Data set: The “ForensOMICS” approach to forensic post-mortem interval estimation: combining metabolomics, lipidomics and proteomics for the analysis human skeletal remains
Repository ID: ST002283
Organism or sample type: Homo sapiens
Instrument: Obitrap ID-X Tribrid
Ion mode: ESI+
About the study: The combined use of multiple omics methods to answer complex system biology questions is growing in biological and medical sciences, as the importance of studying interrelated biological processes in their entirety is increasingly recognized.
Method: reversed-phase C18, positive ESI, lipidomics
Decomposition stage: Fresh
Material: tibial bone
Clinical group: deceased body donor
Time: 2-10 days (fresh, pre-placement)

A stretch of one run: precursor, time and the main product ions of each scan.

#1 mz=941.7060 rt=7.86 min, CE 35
853.6147: 100
941.7047: 71
765.5269: 58
923.6953: 22
879.8247: 21
447.1514: 18
546.5887: 16
852.0240: 16
249.7381: 15
399.9787: 15
300.8095: 14
136.9204: 14
134.0756: 12
122.0908: 11

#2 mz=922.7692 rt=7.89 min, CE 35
260.0936: 100
133.0859: 77
685.4417: 55
564.5472: 50
640.8729: 47
185.7927: 42
148.9347: 38
149.8181: 34
161.9790: 34
113.9168: 29
110.9997: 27
103.9052: 25

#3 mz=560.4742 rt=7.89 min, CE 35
524.1577: 100
208.0296: 85
285.7551: 83
141.9736: 78
90.9558: 76

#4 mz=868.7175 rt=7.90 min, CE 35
686.4410: 100
822.3571: 84
718.1776: 52
521.4536: 48
533.4216: 44
351.0639: 41
765.0351: 40
196.8482: 39
645.4068: 35
416.0338: 35
208.0179: 35
204.9799: 34
202.9569: 33
244.0276: 31

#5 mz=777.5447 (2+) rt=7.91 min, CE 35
173.4646: 100
173.4552: 44
779.5815: 33
779.5068: 31
227.1278: 24
482.3557: 24
574.4913: 21
744.5817: 21
469.4946: 20
1313.9296: 19
1059.6899: 18
430.8158: 18
1106.3893: 17
155.7397: 16

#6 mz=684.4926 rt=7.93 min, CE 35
667.4673: 100
498.2762: 69
611.4038: 57
499.2792: 46
555.3412: 40
442.2127: 36
554.3391: 33
497.2740: 30
441.2104: 23
385.1481: 22
386.1502: 21
610.4012: 18
443.2166: 16
89.0597: 15

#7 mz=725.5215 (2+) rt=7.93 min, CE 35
685.4362: 100
686.4395: 63
173.4588: 17
133.0858: 15
177.1121: 8
147.3549: 8
147.3647: 5
221.1387: 4
147.3452: 4
677.1838: 3
178.1151: 3
271.7377: 3
334.0030: 3
411.0957: 2

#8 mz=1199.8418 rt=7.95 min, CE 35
537.3954: 100
685.4362: 44
282.2792: 3
537.5332: 2
537.3467: 2

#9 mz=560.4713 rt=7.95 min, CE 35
143.0166: 100
137.8827: 98
150.8164: 84
266.9065: 83
354.6536: 80
174.1214: 80
253.2000: 79
262.9300: 79

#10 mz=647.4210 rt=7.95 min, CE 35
133.0860: 100
89.0597: 82
512.7592: 70
167.1260: 64
87.8640: 63
111.0059: 63
220.8066: 62
103.9460: 60
275.8545: 55
406.7147: 54

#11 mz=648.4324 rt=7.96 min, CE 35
89.0597: 100
120.0489: 77
118.1246: 75
350.1503: 70
154.9627: 70
436.1811: 67
538.4232: 66
612.0734: 65
180.9215: 60
81.8778: 59
83.0203: 54

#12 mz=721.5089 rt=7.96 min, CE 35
184.0748: 100
185.0782: 13
86.0970: 9
125.0007: 6
721.5151: 5

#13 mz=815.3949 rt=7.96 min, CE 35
685.4365: 100
815.3943: 5
153.1389: 2

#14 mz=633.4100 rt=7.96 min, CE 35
633.4191: 100
560.7308: 8
479.7702: 6
242.7979: 6
471.0471: 6

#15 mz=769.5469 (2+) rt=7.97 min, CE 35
133.0859: 100
173.4618: 76
685.4365: 44
177.1122: 42
221.1383: 24
184.0734: 16
341.3419: 13
1256.9004: 12
385.3672: 12
199.1253: 11
761.5367: 11
960.5873: 11
1257.9027: 10
353.2179: 10

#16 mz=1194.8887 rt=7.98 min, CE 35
663.4537: 100
495.2664: 76
439.2037: 42
551.3286: 41
607.3910: 40
383.1414: 27
327.0779: 19
515.4158: 2
329.2154: 2

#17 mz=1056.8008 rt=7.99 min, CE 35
377.3272: 100
195.1228: 32
625.5236: 23
686.4448: 22
708.2649: 19
281.2313: 19
251.9106: 18
239.0527: 18
315.3182: 16
133.0857: 16
350.3651: 15
142.9324: 14
102.9280: 10

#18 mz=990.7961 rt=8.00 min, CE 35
328.1759: 100
785.4776: 77
603.1110: 75
460.2415: 75
583.1141: 74
794.4987: 70
290.8137: 69
942.2214: 69
529.3785: 65
305.2466: 65
357.0572: 61
117.9158: 54
145.1852: 49

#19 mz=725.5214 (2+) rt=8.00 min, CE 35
685.4360: 100
173.4608: 39
133.0858: 26
177.1120: 18
221.1385: 7
717.5090: 5
243.1511: 4
341.3420: 4
1213.8795: 4
283.1749: 4
385.3693: 4
134.0891: 3
229.6514: 3
353.2177: 3

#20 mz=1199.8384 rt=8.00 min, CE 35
537.3952: 100
685.4361: 43
537.5359: 4
321.7824: 3
1098.7833: 2
274.9245: 2
620.9417: 2

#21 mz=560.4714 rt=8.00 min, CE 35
369.3508: 100
309.3679: 97
192.8290: 89
149.8616: 86
404.9031: 79
268.1629: 77
129.9267: 76
133.0862: 76
165.1886: 73
290.1775: 70

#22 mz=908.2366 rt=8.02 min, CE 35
355.0714: 100
299.0625: 67
285.0105: 51
359.0298: 48
371.1031: 29
429.0901: 26
225.0435: 19
223.0641: 18
445.1207: 18
281.0520: 17
373.0826: 12
303.0202: 11
268.9784: 10
412.9496: 10

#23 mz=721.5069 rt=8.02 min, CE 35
184.0747: 100
185.0783: 10
86.0969: 9
125.0004: 6
185.0702: 4
565.3216: 3
688.6880: 3
500.7679: 3
513.7259: 3

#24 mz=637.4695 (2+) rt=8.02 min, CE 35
639.4960: 100
173.4613: 8
147.3571: 2

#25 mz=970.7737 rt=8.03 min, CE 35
308.2064: 100
669.1862: 82
583.5806: 78
837.5532: 76
590.9449: 73
851.5956: 70
171.8140: 69
446.0061: 68
532.7671: 64
353.3019: 64
271.2828: 63
504.3428: 62
140.8558: 54
164.9773: 54

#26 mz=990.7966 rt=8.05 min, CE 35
493.3902: 100
133.0859: 95
109.1012: 93
615.4968: 88
601.5198: 75
293.2133: 69
123.1170: 69
514.5885: 67
892.2861: 66
886.9897: 64
261.2210: 63
910.5788: 63
425.8736: 61
311.7604: 58

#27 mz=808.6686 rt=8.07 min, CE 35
493.9520: 100
327.9777: 95
425.9396: 92
221.8008: 90
237.0326: 90
172.0009: 86
184.0729: 85
234.0792: 85
95.0855: 70
135.9337: 70
112.8592: 68
121.9802: 67
93.0699: 43

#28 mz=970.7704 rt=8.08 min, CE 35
931.1465: 100
307.7552: 85
755.7933: 78
173.7901: 75
311.9846: 74
151.8179: 68
170.1141: 61
159.9162: 57
135.1168: 56
121.1008: 54
128.0979: 50
115.1321: 46
100.1236: 44
121.0466: 44

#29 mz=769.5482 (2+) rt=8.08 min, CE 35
133.0858: 100
177.1121: 60
173.4608: 53
221.1386: 30
769.5473: 28
147.3593: 26
341.3416: 19
184.0730: 17
761.0325: 16
309.1909: 15
397.2438: 12
199.1253: 11
385.3694: 11
265.1653: 11

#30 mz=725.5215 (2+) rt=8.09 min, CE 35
133.0859: 100
177.1122: 34
173.4647: 33
221.1384: 25
173.4551: 17
341.3421: 13
134.0893: 11
385.3683: 10
1081.8008: 10
717.5078: 10
718.0096: 10
872.5421: 10
199.1258: 9
309.1914: 9

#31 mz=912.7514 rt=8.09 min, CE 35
252.1741: 100
559.0563: 98
327.7326: 98
202.1231: 95
180.2256: 89
207.8182: 85
160.0021: 84

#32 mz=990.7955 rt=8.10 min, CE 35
277.2161: 100
412.4868: 77
109.1012: 71
622.4979: 70
133.0863: 64

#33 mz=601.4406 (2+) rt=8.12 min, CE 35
173.4595: 100
133.0859: 91
177.1122: 39
221.1389: 28
417.2595: 20
134.0893: 16
117.0909: 12
416.2582: 11
199.1255: 10
227.2765: 9
179.4653: 9
177.6115: 9
149.7759: 8
220.8243: 8

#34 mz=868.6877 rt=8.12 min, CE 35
410.9889: 100
772.8521: 83
376.0729: 82
839.0620: 80
427.7482: 76
156.1961: 70
225.0933: 64
202.8559: 62
152.1158: 59
170.0200: 56
114.0836: 55
98.0888: 44
101.8556: 42

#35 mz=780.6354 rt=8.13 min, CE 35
632.5909: 100
490.0962: 97
505.7697: 95
162.0816: 90
369.3550: 89
323.9317: 89
287.8333: 86
413.1811: 85
169.9762: 82
241.8256: 82
89.0596: 78
176.1253: 75
135.0179: 67
105.9664: 56

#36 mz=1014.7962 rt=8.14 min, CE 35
766.5566: 100
220.7816: 95
229.2425: 95
737.2498: 94
412.1131: 90
201.1263: 82
262.7765: 79
124.8791: 76
222.8270: 75
225.1880: 72
127.9697: 58

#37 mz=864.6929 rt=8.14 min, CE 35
133.0860: 100
177.1122: 65
283.2638: 63
226.9539: 42
500.2881: 37
334.7377: 36
260.2972: 35
370.0111: 35

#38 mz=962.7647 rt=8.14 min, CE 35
877.7205: 100
409.6620: 87
121.1012: 81
107.0856: 80
647.7097: 80
300.1452: 79
362.2878: 78
361.4006: 74
311.0042: 73
243.2112: 73
239.9475: 66
184.2080: 63
155.2009: 58
109.1010: 56

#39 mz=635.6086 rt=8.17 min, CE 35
635.6082: 100
95.0855: 4
600.5068: 4
259.1703: 3
81.0698: 3
337.2742: 2
82.0732: 2
246.7730: 2
83.0856: 2
382.9767: 1
369.6782: 1
577.2733: 1
97.1271: 1
204.0945: 1

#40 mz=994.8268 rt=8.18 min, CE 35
598.6931: 100
735.4853: 95
911.6376: 87
482.9920: 81
442.3941: 79
532.7786: 76
162.1162: 58
156.1202: 56
102.0235: 50
121.0452: 49
105.9797: 44
102.0402: 40

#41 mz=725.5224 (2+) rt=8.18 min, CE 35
133.0859: 100
173.4641: 55
177.1123: 49
221.1384: 28
173.4545: 20
725.5268: 19
385.3680: 18
341.3414: 15
717.5052: 12
265.1646: 12
960.5956: 11
1168.8464: 11
199.1254: 9
229.6518: 9

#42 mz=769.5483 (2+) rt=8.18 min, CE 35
133.0859: 100
173.4635: 64
177.1122: 53
769.5482: 31
221.1385: 29
341.3419: 17
385.3681: 16
173.4540: 14
243.1518: 13
1345.9572: 12
872.5402: 11
175.0967: 11
199.1254: 11
1212.8734: 11

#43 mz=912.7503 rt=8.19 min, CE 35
348.2259: 100
569.2078: 95
536.3376: 93
705.9323: 92
153.8158: 85
281.7450: 77
152.8691: 68
118.8737: 64
143.8943: 57
95.0998: 43

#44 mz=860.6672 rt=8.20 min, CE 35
133.0857: 100
844.6409: 58
770.5652: 39
177.1126: 37
134.0888: 31
274.8215: 30
237.0334: 29
341.3412: 29
221.1380: 27
128.9692: 24
178.9369: 24
151.9530: 22
100.0365: 20
117.0898: 17

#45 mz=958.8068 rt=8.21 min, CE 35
877.7268: 100
595.4730: 18
599.4997: 10
261.2220: 9
401.1102: 9
613.4752: 8
601.5185: 8
336.3701: 7
402.2116: 7
166.8849: 7
200.9705: 6
228.7822: 6
531.9612: 6
333.9704: 6

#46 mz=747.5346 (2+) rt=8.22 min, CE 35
184.0733: 100
133.0859: 86
173.4602: 68
147.3558: 33
749.0368: 31
177.1123: 24
369.3527: 20
221.1381: 19
749.5341: 17
147.3661: 16
731.5380: 14
342.3448: 13
451.3438: 13
147.3763: 13

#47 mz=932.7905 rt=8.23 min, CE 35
851.7122: 100
595.4725: 21
573.4877: 13
575.5035: 12
613.4824: 9
261.2209: 8
879.7336: 7
277.2157: 6
133.0861: 6
642.3374: 5
241.1955: 5
305.1187: 5
225.1846: 5
184.1830: 5

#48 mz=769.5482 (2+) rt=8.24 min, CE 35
133.0859: 100
173.4632: 58
177.1121: 54
221.1384: 33
769.5472: 29
761.5374: 20
341.3416: 17
229.6513: 13
173.4539: 12
1345.9546: 11
243.1519: 10
1168.8488: 10
353.2183: 9
385.3694: 8

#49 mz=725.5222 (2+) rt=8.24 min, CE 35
133.0858: 100
177.1121: 61
173.4577: 45
221.1385: 31
147.3567: 27
134.0892: 20
229.6521: 20
916.5697: 15
173.4667: 15
353.2174: 15
341.3428: 14
1213.8788: 14
147.3671: 14
199.0968: 13

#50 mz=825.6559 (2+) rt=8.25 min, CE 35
173.4645: 100
173.4550: 52
173.1537: 23
548.4744: 20
465.3572: 19
323.2942: 17
1190.1082: 15
466.3615: 14
1600.7432: 13
238.0829: 12
844.2354: 12
407.4334: 11
321.7732: 11
249.0154: 10

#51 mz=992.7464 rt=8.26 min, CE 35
133.0858: 100
976.7221: 80
177.1121: 66
974.4291: 48
712.7260: 47
341.3427: 46
958.5703: 43
763.6158: 42
344.0373: 35
711.8343: 35
522.8334: 34
460.0736: 33
176.0691: 31
151.0190: 25

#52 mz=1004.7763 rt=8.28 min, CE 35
1004.7631: 100
356.7715: 75
451.9450: 73
705.1991: 71
235.9120: 70
583.1615: 69
323.9404: 65
340.9888: 60
150.9253: 58
111.0845: 41
106.9402: 40

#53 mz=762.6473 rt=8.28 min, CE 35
184.0735: 100
185.0769: 14
186.0780: 9
124.9999: 8
86.0964: 7
465.3586: 5
491.3742: 5
573.4879: 4

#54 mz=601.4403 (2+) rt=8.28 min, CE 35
133.0858: 100
173.4636: 79
177.1122: 37
417.2604: 28
416.2578: 21
221.1386: 20
173.4546: 19
117.0909: 19
134.0893: 16
313.3106: 12
547.3271: 12
659.1122: 10
314.3156: 10
283.1756: 10

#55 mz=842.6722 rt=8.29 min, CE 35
457.9172: 100
421.9823: 100
576.7286: 97
311.8882: 95
489.7374: 91
244.0089: 84
266.9376: 79
126.8367: 75
147.9359: 67
140.0255: 66
129.1431: 66
122.0673: 56
105.0103: 55
89.0597: 48

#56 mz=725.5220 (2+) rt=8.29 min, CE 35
133.0859: 100
173.4582: 67
177.1122: 36
221.1386: 29
147.3611: 24
385.3698: 19
341.3421: 18
147.3507: 16
147.3720: 15
1257.9042: 14
717.5115: 14
367.3354: 14
134.0891: 13
147.3412: 13

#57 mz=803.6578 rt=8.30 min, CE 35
184.0735: 100
124.9998: 5
783.0193: 2
518.5352: 2
343.6814: 2

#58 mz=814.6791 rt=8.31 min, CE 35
184.0735: 100
185.0770: 29
186.0779: 20
124.9998: 7
814.6804: 4
89.0596: 4
133.0859: 4
187.0812: 2
87.0997: 2

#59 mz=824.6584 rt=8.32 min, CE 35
184.0735: 100
491.3748: 84
547.4766: 70
439.3399: 69
465.3569: 68
109.1009: 54
373.7832: 54
465.4572: 54
622.4738: 52
458.3995: 51
291.3433: 49
466.3623: 49
516.7956: 45
280.9057: 43

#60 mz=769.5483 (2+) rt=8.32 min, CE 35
133.0860: 100
173.4567: 74
177.1122: 45
173.4663: 43
385.3698: 23
221.1387: 23
309.1916: 20
1136.6984: 13
761.0333: 13
1080.8016: 13
341.3426: 13
761.5352: 11
199.1250: 11
1212.8779: 11

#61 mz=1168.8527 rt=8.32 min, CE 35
666.6390: 100
648.6298: 56
505.0923: 49
177.1122: 45
601.9764: 45
133.0858: 43
357.9217: 42
330.7434: 39
148.1654: 31
113.0040: 28
114.1202: 26
118.0913: 26
108.0791: 22

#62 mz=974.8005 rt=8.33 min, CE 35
264.2686: 100
616.5016: 66
277.2171: 56
617.5147: 51
629.4742: 48
615.4997: 47
892.0880: 46
282.7547: 46
607.7256: 43
109.1011: 43
777.3585: 42
161.1321: 39
121.1008: 37
175.0611: 34

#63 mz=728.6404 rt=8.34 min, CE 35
89.0603: 100
133.0868: 78
227.1295: 51
711.5681: 44
337.2762: 43
483.3719: 42
455.3400: 33
523.4769: 32
693.5749: 29
177.1130: 25
87.0444: 23
368.3439: 22
121.1019: 19
323.7422: 19

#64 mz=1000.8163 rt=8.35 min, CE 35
256.9318: 100
622.3387: 91
178.8733: 75
121.1282: 70
134.0162: 65
114.9738: 63
104.0140: 52

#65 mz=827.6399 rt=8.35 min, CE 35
827.6318: 100
767.5811: 15
499.6638: 10
644.9915: 10
290.8165: 10
216.9256: 8
188.1944: 8
180.9754: 8
186.2038: 7
96.0690: 5

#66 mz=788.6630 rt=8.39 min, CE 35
184.0735: 100
185.0769: 26
186.0778: 20
491.3750: 11
124.9998: 8
86.0963: 8
599.5063: 4
109.1010: 3
133.0859: 3
89.0596: 3

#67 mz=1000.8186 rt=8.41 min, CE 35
512.1296: 100
867.1445: 98
808.3547: 95
330.9691: 91
545.9595: 89
271.0793: 86
347.1282: 85
155.9893: 74
177.8799: 71
141.9179: 65
99.9219: 57

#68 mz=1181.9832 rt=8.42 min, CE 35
615.4960: 100
589.4807: 60
770.1882: 2

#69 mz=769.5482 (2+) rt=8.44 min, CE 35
133.0858: 100
173.4566: 63
177.1122: 57
221.1384: 39
173.4660: 36
1212.8722: 18
628.6045: 16
341.3418: 16
761.5377: 15
265.1642: 15
1300.9165: 14
610.5915: 13
199.1246: 12
243.1519: 12

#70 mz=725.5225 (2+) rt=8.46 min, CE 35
133.0859: 100
177.1123: 38
173.4559: 38
173.4658: 35
725.5276: 28
221.1386: 26
341.3428: 16
367.3373: 14
717.5096: 14
265.1649: 13
916.5698: 12
1256.9021: 9
385.3690: 8
342.3456: 8

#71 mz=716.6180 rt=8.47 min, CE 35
369.3556: 100
89.0603: 15
133.0869: 11
161.1337: 11
147.1180: 11
135.1178: 7
95.0862: 6
109.1019: 6
503.3113: 6
241.2182: 5
103.0397: 5
175.1497: 4
149.1336: 4
177.1135: 4

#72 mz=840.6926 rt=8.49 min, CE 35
144.8298: 100
89.0597: 92
138.9912: 82
143.1217: 79
124.0963: 77
137.0775: 73
121.1372: 70
121.1425: 61
103.8567: 59
111.1430: 55

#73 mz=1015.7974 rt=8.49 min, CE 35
658.9227: 100
438.8288: 87
404.7533: 86
160.8288: 66
119.9498: 66
137.0405: 64
121.9165: 63
145.0596: 61
133.0410: 60
102.0960: 50

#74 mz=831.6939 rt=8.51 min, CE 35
184.0733: 100
775.3840: 17
179.1774: 17
224.9866: 16
101.1022: 9

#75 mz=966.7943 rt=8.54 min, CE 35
451.4807: 100
553.7941: 91
753.3565: 89
210.9837: 80
133.0855: 76
122.0514: 73

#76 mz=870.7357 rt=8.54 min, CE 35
539.4140: 100
239.2750: 89
207.8203: 89
312.8819: 87
185.9612: 75
141.1631: 60
128.1556: 54
95.0853: 38

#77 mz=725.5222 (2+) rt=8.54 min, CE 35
133.0859: 100
177.1121: 66
173.4650: 36
221.1386: 32
725.5248: 26
173.4554: 24
147.3555: 23
147.3654: 17
916.5644: 15
341.3411: 15
283.1758: 13
1212.8911: 13
385.3679: 13
1300.9246: 12

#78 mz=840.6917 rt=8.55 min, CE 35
235.8189: 100
304.0310: 96
527.1707: 94
483.8079: 91
485.9800: 90
453.2852: 89
460.9333: 87
263.9479: 85
341.3518: 85
401.2845: 82
144.8593: 79
196.1747: 75
129.8739: 74
89.0595: 73

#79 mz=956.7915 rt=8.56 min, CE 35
277.2164: 100
615.4976: 97
611.4670: 91
903.7446: 42
875.7107: 30
531.2054: 24
254.8064: 20
145.1826: 19
152.1263: 18
137.8429: 17
131.8328: 16
133.1186: 16
134.0141: 16
100.0329: 13

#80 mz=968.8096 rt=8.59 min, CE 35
599.5042: 100
515.0106: 88
627.0358: 83
406.7331: 82
631.5358: 82
493.0378: 79
276.1080: 77
355.6784: 72
143.1186: 72
210.8685: 64
217.0038: 63
187.7958: 62
225.1589: 61
149.1939: 50

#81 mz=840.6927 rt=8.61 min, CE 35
262.1533: 100
505.5102: 98
724.9807: 97
195.0611: 81
243.8309: 75
142.1728: 67
141.8738: 66
95.0854: 64
93.9933: 42

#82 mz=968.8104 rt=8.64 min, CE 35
575.5031: 100
133.0860: 69
533.2905: 57
133.1013: 56
218.0450: 53
276.9890: 51
412.7509: 50
359.8813: 50
222.0360: 46
143.1220: 40
97.9831: 26

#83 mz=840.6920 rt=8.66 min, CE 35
702.4406: 100
444.7827: 97
370.3145: 88
513.3556: 83
274.7507: 75
184.0741: 70
109.1014: 69
199.8540: 68
114.0793: 62
94.8846: 51
98.8633: 38

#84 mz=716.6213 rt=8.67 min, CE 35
369.3557: 100
161.1337: 10
147.1180: 10
135.1179: 6
109.1020: 6
95.0862: 5
175.1496: 5
243.2127: 4
89.0603: 4
133.0870: 3
149.1336: 3
369.3269: 3
215.1815: 3
259.2441: 3

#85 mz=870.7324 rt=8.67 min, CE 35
523.4717: 100
439.3416: 54
561.4541: 37
818.2776: 35
787.1187: 31
575.7128: 30
560.0425: 29
193.7748: 28
109.1014: 27
115.9073: 22
113.0080: 18
99.1000: 17
92.8724: 14

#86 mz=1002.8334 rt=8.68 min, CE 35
779.4528: 100
874.8779: 93
810.6459: 90
675.6555: 81
779.7171: 81
342.9310: 72
333.0668: 72
281.1416: 71
168.1736: 67
143.9214: 60
139.0395: 57

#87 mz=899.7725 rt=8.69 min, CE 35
347.2127: 100
495.9897: 98
396.6629: 90
241.0511: 87
571.1849: 86
540.3370: 86
643.4556: 86
620.0469: 86
291.0318: 85
285.7026: 82
158.1183: 80
186.0065: 77
128.9429: 75
103.0666: 67

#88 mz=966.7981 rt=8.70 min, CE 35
575.5036: 100
177.1124: 47
579.5825: 46
402.4659: 40
550.6390: 38
343.3183: 38
510.3430: 37
298.1973: 34
310.3056: 34
287.2364: 32
250.9530: 31
207.0180: 29
135.1171: 27
120.1069: 24

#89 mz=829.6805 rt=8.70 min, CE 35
184.0735: 100
829.6764: 13
124.9999: 5
525.8119: 3
339.2910: 3
718.8460: 3
366.8553: 3
666.6019: 3
471.3550: 3
362.7840: 2
424.0675: 2
671.9051: 2
312.7664: 2
228.0466: 2

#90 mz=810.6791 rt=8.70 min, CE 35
184.0733: 100
751.5806: 48
626.0298: 46
509.4034: 45
170.1171: 44
265.2731: 43
578.5195: 43
606.3440: 40
757.5924: 39
138.9457: 31
119.8495: 26
95.9481: 25
100.9583: 23
95.0855: 22

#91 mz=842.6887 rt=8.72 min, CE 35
109.1012: 100
238.8075: 100
643.8080: 93
283.3102: 93
367.1783: 85
274.2375: 85
126.9560: 58
